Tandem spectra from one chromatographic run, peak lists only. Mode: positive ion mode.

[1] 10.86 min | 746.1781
389.2525;7%
409.2687;7%
438.2900;7%
439.2809;7%
447.2959;8%
468.3032;9%
497.3242;8%
505.3362;7%
737.5037;7%
746.1781;100%

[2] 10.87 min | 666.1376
117.0950;57%
389.2522;74%
409.2685;64%
438.2899;65%
447.2939;100%
467.3099;59%
496.3308;51%
505.3354;90%
563.3752;81%
621.4177;90%

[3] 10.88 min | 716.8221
117.0946;8%
438.2900;7%
447.2935;8%
453.2946;8%
482.3152;7%
505.3340;6%
679.4597;8%
713.9825;7%
714.2346;10%
716.8218;100%

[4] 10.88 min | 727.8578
117.0947;92%
175.1356;70%
438.2905;68%
446.2867;74%
447.2921;95%
504.3285;76%
505.3362;68%
563.3753;72%
725.4905;100%
726.1554;75%

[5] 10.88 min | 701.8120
117.0942;7%
409.2676;6%
431.2810;6%
460.3037;7%
467.3109;6%
563.3741;6%
682.1303;11%
682.4630;14%
682.8026;6%
701.8132;100%

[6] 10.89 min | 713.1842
117.0946;99%
409.2686;75%
419.2619;76%
447.2941;100%
453.2931;81%
505.3351;76%
621.4164;83%
679.4598;92%
709.4725;78%
711.4820;96%

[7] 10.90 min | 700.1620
117.0946;21%
447.2948;17%
491.3193;14%
505.3361;14%
682.1326;16%
696.8088;67%
697.1425;100%
697.4764;60%
697.8108;32%
698.1459;16%

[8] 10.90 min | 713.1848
117.0952;99%
175.1364;83%
419.2626;76%
424.2745;80%
438.2883;82%
447.2941;93%
453.2955;100%
467.3116;74%
679.4593;88%
709.4690;78%

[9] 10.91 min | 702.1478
117.0949;9%
431.2813;7%
438.2878;8%
447.2934;10%
460.3041;8%
489.3251;7%
679.4628;9%
682.1294;9%
682.4660;13%
702.1488;100%

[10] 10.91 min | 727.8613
117.0948;87%
175.1364;73%
446.2874;92%
447.2937;79%
621.4193;77%
679.4607;85%
701.8176;84%
702.1508;82%
724.9903;72%
725.4886;100%

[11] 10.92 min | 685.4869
447.2936;5%
667.4568;10%
667.7921;9%
679.4626;5%
682.1323;59%
682.2020;7%
682.4660;100%
682.8000;56%
683.1356;28%
683.4695;11%

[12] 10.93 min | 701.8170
117.0954;6%
389.2525;5%
431.2840;7%
438.2937;6%
447.2950;6%
460.3054;5%
505.3369;5%
621.4238;5%
679.4648;6%
701.8170;100%

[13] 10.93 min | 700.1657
117.0957;40%
175.1369;36%
447.2966;39%
460.3039;37%
505.3390;37%
665.4492;33%
696.8076;67%
697.1451;100%
697.4788;62%
697.8125;34%

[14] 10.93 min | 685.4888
447.2968;8%
667.4586;12%
667.7958;10%
679.4619;9%
682.1357;58%
682.2039;8%
682.4691;100%
682.8045;59%
683.1390;29%
683.4724;13%

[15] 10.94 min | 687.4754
409.2700;16%
438.2918;15%
447.2951;17%
467.3133;14%
505.3384;15%
621.4202;13%
667.4581;31%
667.7949;34%
668.1271;18%
687.4761;100%

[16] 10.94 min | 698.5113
117.0953;60%
389.2536;61%
431.2839;59%
433.2794;52%
438.2924;52%
447.2958;70%
467.3123;53%
505.3397;52%
679.4612;51%
696.8104;100%

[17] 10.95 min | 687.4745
409.2691;14%
438.2893;16%
447.2941;15%
467.3098;16%
505.3342;14%
667.4567;22%
667.7906;24%
668.1224;14%
679.4604;14%
687.4733;100%

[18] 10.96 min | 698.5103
117.0951;81%
389.2523;70%
409.2703;81%
431.2802;75%
447.2948;100%
460.3019;73%
467.3110;80%
621.4156;69%
679.4604;82%
696.8086;85%

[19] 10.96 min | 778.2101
99.0844;57%
117.0943;89%
157.1266;50%
175.1359;75%
447.2926;46%
467.3106;44%
737.5026;58%
774.8558;100%
775.1921;85%
775.5310;52%

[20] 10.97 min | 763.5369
117.0951;38%
157.1258;26%
175.1359;40%
447.2939;22%
563.3764;19%
760.1804;84%
760.5171;100%
760.8515;71%
761.1825;39%
761.5193;29%

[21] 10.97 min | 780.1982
117.0939;7%
157.1265;6%
175.1371;6%
409.2702;6%
447.2942;6%
461.2934;6%
490.3149;6%
519.3356;6%
737.5026;6%
780.1986;100%

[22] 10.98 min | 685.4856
389.2514;27%
447.2949;29%
505.3342;28%
563.3759;24%
621.4167;26%
679.4609;31%
682.1317;56%
682.4649;100%
682.8014;52%
683.1356;30%

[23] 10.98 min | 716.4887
117.0950;5%
424.2747;4%
438.2893;4%
447.2932;5%
482.3154;4%
679.4601;4%
709.4691;5%
714.2337;6%
714.4811;4%
716.4896;100%

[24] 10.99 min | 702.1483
117.0949;7%
402.2605;7%
409.2701;7%
431.2802;7%
438.2913;8%
447.2936;7%
460.3031;7%
505.3360;7%
679.4584;7%
702.1482;100%

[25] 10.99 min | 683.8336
389.2529;37%
409.2688;49%
438.2892;43%
447.2939;55%
467.3109;46%
505.3361;41%
563.3763;39%
621.4194;40%
679.4604;51%
682.1312;100%

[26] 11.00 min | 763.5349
117.0943;82%
157.1258;40%
175.1358;59%
233.1770;41%
389.2521;39%
439.2805;48%
737.4995;48%
760.1826;100%
760.5165;99%
760.8502;79%

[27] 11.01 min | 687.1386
389.2532;7%
409.2696;7%
438.2915;9%
447.2939;9%
467.3107;9%
505.3358;7%
563.3767;8%
621.4178;7%
679.4611;9%
687.1383;100%

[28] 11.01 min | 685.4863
389.2525;51%
409.2688;47%
438.2894;53%
447.2933;71%
505.3354;56%
563.3759;54%
621.4177;54%
679.4611;68%
682.4649;100%
682.8019;53%

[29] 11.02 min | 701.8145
117.0946;5%
431.2805;5%
433.2800;4%
438.2895;5%
447.2933;5%
460.3031;4%
505.3363;4%
621.4182;4%
679.4588;5%
701.8145;100%

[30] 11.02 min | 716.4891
117.0943;5%
389.2521;5%
438.2912;4%
447.2948;5%
453.2968;5%
679.4591;4%
713.9818;6%
714.2330;7%
714.4845;6%
716.4904;100%

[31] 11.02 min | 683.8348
389.2524;73%
409.2687;81%
438.2899;81%
447.2939;90%
467.3104;74%
505.3357;73%
563.3770;71%
621.4180;73%
679.4601;100%
682.1306;73%

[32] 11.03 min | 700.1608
117.0951;100%
431.2825;89%
433.2787;90%
447.2924;99%
460.3026;79%
505.3347;96%
563.3756;85%
621.4191;79%
665.4437;84%
679.4586;95%

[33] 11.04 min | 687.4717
389.2531;10%
409.2683;12%
438.2893;15%
447.2937;13%
467.3105;12%
505.3346;10%
563.3763;10%
621.4172;10%
679.4587;13%
687.4716;100%

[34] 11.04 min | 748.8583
117.0951;68%
175.1364;55%
438.2892;41%
447.2925;45%
504.3287;36%
505.3349;41%
563.3763;41%
745.5028;76%
745.8381;100%
746.1710;64%

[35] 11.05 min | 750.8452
117.0943;6%
417.2648;6%
438.2882;6%
446.2841;6%
447.2921;6%
467.3090;6%
475.3052;6%
504.3284;7%
737.5012;6%
750.8453;100%

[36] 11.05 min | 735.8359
117.0945;6%
447.2929;7%
453.2947;6%
467.3119;5%
621.4149;4%
679.4606;5%
687.1370;5%
716.1560;7%
716.4861;8%
735.8354;100%

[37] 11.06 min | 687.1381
389.2535;7%
409.2691;7%
438.2895;8%
447.2936;8%
467.3107;7%
505.3347;7%
563.3771;7%
621.4189;6%
679.4605;9%
687.1382;100%

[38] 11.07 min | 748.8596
117.0951;100%
157.1256;70%
175.1359;73%
447.2936;93%
504.3286;66%
505.3345;83%
563.3775;70%
679.4610;62%
745.5039;74%
745.8437;99%

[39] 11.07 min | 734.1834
117.0947;30%
175.1366;27%
424.2731;21%
447.2952;24%
482.3158;21%
687.1359;20%
730.8323;71%
731.1664;100%
731.5001;73%
731.8364;38%

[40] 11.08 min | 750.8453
117.0950;8%
438.2895;6%
446.2869;6%
447.2949;6%
475.3079;9%
504.3273;9%
533.3512;6%
679.4617;6%
737.5024;8%
750.8469;100%

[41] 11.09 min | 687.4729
389.2530;10%
409.2689;12%
438.2900;11%
447.2944;11%
467.3105;12%
496.3313;10%
505.3354;10%
621.4178;10%
679.4612;12%
687.4731;100%

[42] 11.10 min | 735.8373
117.0944;5%
175.1367;5%
424.2740;5%
438.2912;5%
447.2941;6%
453.2944;5%
467.3100;5%
505.3353;5%
621.4193;5%
735.8382;100%

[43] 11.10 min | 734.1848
117.0944;54%
175.1366;52%
447.2949;45%
453.2950;43%
482.3174;38%
511.3386;41%
709.4708;39%
730.8307;61%
731.1646;100%
731.5035;68%

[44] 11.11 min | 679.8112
117.0953;75%
389.2525;69%
409.2695;61%
438.2918;65%
447.2952;100%
467.3117;66%
496.3322;54%
505.3354;87%
563.3781;69%
621.4203;73%

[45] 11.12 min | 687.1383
389.2526;7%
409.2684;7%
438.2892;7%
447.2945;9%
467.3107;8%
505.3357;7%
563.3774;7%
621.4189;7%
679.4600;9%
687.1385;100%

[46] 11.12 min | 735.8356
117.0950;5%
409.2704;5%
424.2745;6%
438.2896;5%
447.2944;5%
453.2941;6%
467.3107;5%
511.3369;5%
679.4584;5%
735.8365;100%

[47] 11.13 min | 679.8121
117.0941;56%
175.1373;47%
389.2528;61%
409.2686;50%
438.2894;54%
447.2926;100%
467.3099;52%
505.3349;82%
563.3760;68%
621.4193;62%

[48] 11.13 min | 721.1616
117.0944;6%
175.1361;7%
431.2809;7%
438.2922;6%
447.2934;6%
489.3255;7%
701.4811;11%
701.8116;10%
702.1509;7%
721.1616;100%

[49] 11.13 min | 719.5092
117.0953;15%
175.1365;14%
489.3249;12%
701.4839;19%
701.8160;13%
716.1554;64%
716.4882;100%
716.8223;65%
717.1604;28%
717.4907;15%

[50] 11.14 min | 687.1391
389.2533;6%
409.2694;7%
438.2901;7%
447.2944;9%
467.3116;7%
496.3325;6%
505.3367;7%
621.4198;7%
679.4620;8%
687.1397;100%

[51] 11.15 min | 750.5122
117.0954;5%
175.1360;5%
417.2697;5%
438.2910;5%
446.2880;5%
447.2924;5%
467.3120;5%
563.3772;5%
621.4197;5%
750.5135;100%

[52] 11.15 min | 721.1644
409.2702;5%
431.2811;5%
447.2946;6%
460.3022;6%
467.3106;5%
489.3243;7%
505.3367;5%
701.4801;10%
701.8171;8%
721.1627;100%

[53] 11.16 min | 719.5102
117.0949;28%
409.2708;21%
447.2947;21%
679.4603;20%
701.4799;22%
701.8148;20%
716.1567;66%
716.4909;100%
716.8230;67%
717.1599;33%

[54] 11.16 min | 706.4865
438.2912;13%
447.2965;12%
679.4597;10%
686.8064;35%
687.1392;36%
687.4761;19%
687.8135;10%
703.2279;12%
703.4805;17%
706.4874;100%

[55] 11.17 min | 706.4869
438.2915;12%
447.2941;10%
467.3118;11%
679.4623;11%
686.8071;26%
687.1408;28%
687.4728;19%
703.2295;11%
703.4810;11%
706.4872;100%

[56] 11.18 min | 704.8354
505.3368;8%
686.8055;16%
687.1405;15%
701.4807;67%
701.8148;100%
702.1497;66%
702.4841;33%
702.8174;13%
702.9788;9%
703.2280;11%

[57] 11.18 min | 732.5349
117.0947;86%
395.2553;70%
424.2755;77%
447.2965;84%
453.2943;87%
482.3171;68%
505.3363;71%
621.4172;69%
706.4868;100%
706.8232;76%

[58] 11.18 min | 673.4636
115.0785;48%
117.0948;89%
175.1366;51%
447.2933;48%
505.3288;48%
669.9427;50%
670.2058;58%
670.4545;100%
670.7019;46%
670.9492;58%

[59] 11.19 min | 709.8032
686.8046;21%
687.1396;23%
687.4750;13%
687.8102;8%
706.1531;54%
706.4870;100%
706.8217;78%
707.1574;38%
707.4896;17%
707.8245;5%

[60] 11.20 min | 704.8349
438.2890;12%
447.2964;15%
679.4631;13%
686.8037;14%
687.1404;12%
701.4802;56%
701.8152;100%
702.1497;58%
702.4824;29%
703.2290;14%

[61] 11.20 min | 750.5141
117.0949;6%
389.2518;4%
409.2686;5%
438.2915;5%
446.2870;5%
447.2949;6%
475.3067;5%
621.4194;5%
679.4572;5%
750.5140;100%

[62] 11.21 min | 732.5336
117.0954;71%
175.1362;61%
424.2757;53%
438.2887;51%
482.3174;49%
505.3361;48%
679.4615;47%
706.1497;57%
706.4870;100%
706.8223;73%

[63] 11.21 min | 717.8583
117.0947;96%
409.2700;100%
431.2846;72%
438.2898;74%
447.2951;81%
460.3028;83%
467.3113;88%
489.3241;73%
496.3311;85%
716.1594;82%

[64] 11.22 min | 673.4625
117.0952;55%
157.1257;37%
175.1381;39%
389.2511;36%
505.3335;40%
669.9533;69%
670.2072;86%
670.4573;100%
670.7010;49%
670.9470;38%

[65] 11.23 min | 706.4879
409.2707;8%
438.2929;9%
447.2958;9%
467.3134;10%
496.3348;8%
563.3785;7%
679.4637;8%
686.8067;7%
687.1415;8%
706.4884;100%

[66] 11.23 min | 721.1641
409.2697;5%
431.2818;5%
433.2795;5%
438.2929;5%
447.2963;5%
460.3046;5%
489.3239;5%
496.3323;5%
679.4606;5%
721.1637;100%

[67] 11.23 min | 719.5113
117.0947;100%
175.1375;84%
431.2833;78%
438.2905;87%
447.2954;93%
460.3044;75%
467.3126;76%
489.3250;93%
491.3224;77%
679.4609;87%

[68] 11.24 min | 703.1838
409.2702;42%
438.2903;42%
447.2960;46%
467.3114;39%
496.3351;39%
505.3366;34%
563.3786;33%
621.4203;35%
679.4616;46%
701.4824;100%

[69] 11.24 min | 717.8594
175.1367;86%
389.2553;89%
431.2836;88%
438.2905;88%
447.2964;97%
460.3051;100%
467.3134;86%
489.3245;94%
505.3363;89%
679.4625;99%

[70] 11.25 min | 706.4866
389.2524;7%
409.2698;8%
438.2900;9%
447.2935;9%
467.3115;9%
496.3321;7%
505.3362;9%
621.4204;7%
679.4614;7%
706.4872;100%

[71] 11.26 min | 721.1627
117.0954;5%
409.2697;4%
431.2831;5%
438.2897;4%
460.3046;6%
467.3131;4%
489.3242;4%
505.3360;4%
679.4617;4%
721.1624;100%

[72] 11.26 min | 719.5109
117.0952;100%
175.1364;85%
409.2690;89%
431.2817;83%
438.2930;97%
447.2953;90%
460.3030;92%
467.3125;97%
621.4198;85%
679.4596;96%

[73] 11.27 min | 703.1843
409.2698;77%
438.2917;82%
447.2945;83%
467.3119;83%
496.3320;59%
505.3361;72%
563.3765;62%
621.4199;65%
679.4618;75%
701.4810;100%

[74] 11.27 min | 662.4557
175.1369;67%
409.2678;89%
447.2942;66%
467.3175;68%
505.3392;59%
525.3505;94%
554.3719;56%
554.8773;55%
659.4515;100%
659.9305;64%

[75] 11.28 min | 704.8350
389.2531;69%
409.2697;74%
438.2908;91%
447.2948;100%
467.3115;75%
505.3358;84%
563.3780;72%
621.4201;78%
679.4605;83%
701.8160;84%

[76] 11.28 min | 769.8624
117.0951;7%
446.2893;4%
475.3083;5%
504.3323;4%
505.3372;4%
533.3503;4%
562.3713;4%
737.5049;4%
750.1794;5%
769.8612;100%

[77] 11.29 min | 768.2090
117.0953;55%
175.1356;38%
409.2701;36%
467.3108;45%
475.3126;40%
720.8226;38%
764.8601;86%
765.1878;100%
765.5257;77%
765.8653;38%

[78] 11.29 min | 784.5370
117.0952;6%
157.1260;5%
175.1365;5%
438.2879;4%
439.2823;5%
447.2950;5%
468.3040;4%
497.3260;5%
679.4608;4%
784.5370;100%

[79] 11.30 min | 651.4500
424.2762;45%
475.2982;36%
497.3304;40%
504.3288;40%
555.3553;37%
648.4420;36%
648.9316;84%
649.1827;85%
649.4340;100%
651.4444;37%

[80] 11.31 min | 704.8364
389.2539;72%
409.2706;69%
438.2906;82%
447.2963;100%
467.3118;86%
496.3322;68%
505.3364;87%
563.3801;74%
621.4208;91%
679.4634;97%

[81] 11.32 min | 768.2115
117.0955;61%
157.1273;48%
175.1367;46%
447.2911;43%
475.3100;47%
504.3290;43%
753.5000;41%
764.8566;61%
765.1886;100%
765.5250;59%

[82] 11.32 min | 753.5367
706.1530;20%
706.4882;17%
706.8209;15%
735.5027;16%
750.1821;62%
750.5149;100%
750.8503;62%
751.0160;15%
751.1830;32%
751.5166;20%

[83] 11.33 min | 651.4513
133.0903;46%
389.2540;49%
475.3139;52%
518.8513;47%
540.3657;46%
591.3936;48%
648.4459;100%
648.7715;48%
649.1875;55%
649.4260;75%

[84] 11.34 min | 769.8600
117.0950;5%
175.1369;4%
417.2693;5%
446.2868;5%
447.2931;5%
504.3279;5%
533.3500;4%
679.4620;5%
737.5049;4%
769.8621;100%

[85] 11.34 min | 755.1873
117.0952;5%
175.1367;5%
409.2696;5%
424.2764;5%
453.2964;6%
706.4888;6%
706.8251;5%
735.8377;5%
737.5040;5%
755.1857;100%

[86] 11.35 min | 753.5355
117.0952;24%
175.1364;29%
438.2883;23%
453.2950;24%
706.1525;33%
706.4864;31%
750.1790;51%
750.5135;100%
750.8452;55%
751.1834;25%

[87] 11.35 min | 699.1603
117.0951;75%
389.2540;72%
409.2708;62%
438.2908;86%
447.2955;100%
467.3119;64%
505.3365;87%
563.3763;75%
621.4187;70%
679.4617;71%

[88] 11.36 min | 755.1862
117.0952;4%
424.2752;5%
453.2979;5%
482.3182;5%
511.3406;4%
540.3600;4%
706.1522;4%
706.4874;6%
737.5027;5%
755.1863;100%

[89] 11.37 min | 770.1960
117.0952;5%
175.1378;5%
380.2470;5%
409.2706;5%
446.2880;6%
475.3101;5%
496.3328;5%
504.3294;7%
621.4186;6%
770.1967;100%

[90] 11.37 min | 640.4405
438.2934;82%
447.2892;66%
453.2969;79%
505.3347;100%
511.3314;68%
518.3462;66%
525.3522;74%
533.3596;66%
570.3673;72%
621.4073;74%

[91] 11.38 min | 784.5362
117.0943;6%
157.1272;6%
438.2863;4%
467.3103;5%
468.3014;7%
497.3224;6%
555.3624;4%
679.4618;5%
737.5051;5%
784.5380;100%

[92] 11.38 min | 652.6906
409.2706;8%
424.2771;5%
438.2929;5%
447.2969;5%
460.3092;5%
482.3187;5%
496.3314;7%
525.3550;5%
583.3962;6%
652.6908;100%

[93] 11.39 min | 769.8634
117.0959;5%
175.1384;4%
446.2886;6%
447.2949;6%
467.3151;4%
475.3094;5%
496.3338;4%
504.3323;4%
505.3346;4%
769.8626;100%

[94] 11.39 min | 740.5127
117.0952;8%
438.2912;6%
460.3069;6%
467.3097;5%
489.3236;5%
720.8268;13%
721.1674;13%
721.4969;10%
737.5035;7%
740.5125;100%

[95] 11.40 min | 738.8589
117.0957;12%
447.2954;12%
720.8278;20%
721.1639;22%
721.4999;14%
735.5034;76%
735.8392;100%
736.1723;69%
736.5078;45%
736.8394;14%

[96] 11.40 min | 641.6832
117.0935;4%
453.2954;4%
476.3042;4%
489.3250;7%
511.3445;4%
518.3442;6%
525.3602;5%
547.3630;4%
563.3651;5%
641.6816;100%

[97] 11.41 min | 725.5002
496.3320;13%
706.1551;63%
706.4885;64%
706.8229;37%
707.1545;15%
721.4949;14%
721.8324;53%
722.1664;30%
722.4924;17%
725.5006;100%

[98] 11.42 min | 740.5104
431.2820;6%
438.2925;6%
447.2940;5%
460.3043;5%
489.3255;7%
720.8309;8%
721.1645;11%
721.4995;6%
737.5032;7%
740.5111;100%

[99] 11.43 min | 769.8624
99.0856;4%
117.0945;5%
175.1368;5%
417.2694;4%
438.2902;5%
447.2946;5%
475.3099;5%
505.3372;4%
562.3704;5%
769.8616;100%

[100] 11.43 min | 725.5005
438.2926;11%
447.2947;10%
467.3113;12%
706.1527;40%
706.4896;40%
706.8242;24%
707.1560;11%
721.8326;32%
722.1651;18%
725.4994;100%

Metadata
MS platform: impact
Sample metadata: run type: pooled QC; method: LC-MS C18 positive ESI, maXis Impact
Repository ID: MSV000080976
